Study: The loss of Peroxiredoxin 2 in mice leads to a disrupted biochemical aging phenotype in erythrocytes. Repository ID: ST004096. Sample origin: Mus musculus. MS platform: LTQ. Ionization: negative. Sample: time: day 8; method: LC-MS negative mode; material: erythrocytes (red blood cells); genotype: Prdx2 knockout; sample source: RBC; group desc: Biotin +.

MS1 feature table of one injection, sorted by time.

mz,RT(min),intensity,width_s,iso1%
717.8,0.70,1.4e4,4,-
606.0,0.70,1.4e4,4,-
337.9,0.70,1.4e4,4,-
596.5,0.70,1.4e4,4,-
824.1,0.70,1.3e4,4,-
117.1,0.70,1.3e4,17,-
546.7,0.70,1.3e4,3,-
909.1,0.70,1.2e4,5,-
208.1,0.70,1.1e4,5,-
625.3,0.70,1.1e4,4,-
803.4,0.70,1.1e4,3,-
880.2,0.70,1.1e4,4,-
168.2,0.70,1.0e4,3,-
911.1,0.70,8.8e3,2,-
953.1,0.70,8.6e3,3,-
314.8,0.70,7.7e3,6,-
774.2,0.71,1.6e4,4,-
636.9,0.71,1.6e4,2,-
831.3,0.71,1.5e4,3,-
645.1,0.71,1.5e4,3,-
939.6,0.71,1.5e4,4,-
758.0,0.71,1.4e4,3,-
797.7,0.71,1.4e4,3,63
770.9,0.71,1.3e4,4,-
817.8,0.71,1.3e4,3,-
938.8,0.71,1.3e4,3,-
685.1,0.71,1.3e4,4,-
739.6,0.71,1.2e4,5,-
912.7,0.71,1.2e4,5,-
661.7,0.71,1.2e4,5,-
882.8,0.71,1.2e4,3,-
375.9,0.71,1.1e4,3,-
131.1,0.71,9.3e3,18,-
116.2,0.71,7.1e3,5,-
878.6,0.72,1.5e4,3,-
889.3,0.72,1.5e4,4,-
821.7,0.72,1.5e4,4,-
635.7,0.72,1.4e4,2,-
584.9,0.72,1.3e4,2,-
770.0,0.72,1.3e4,4,-
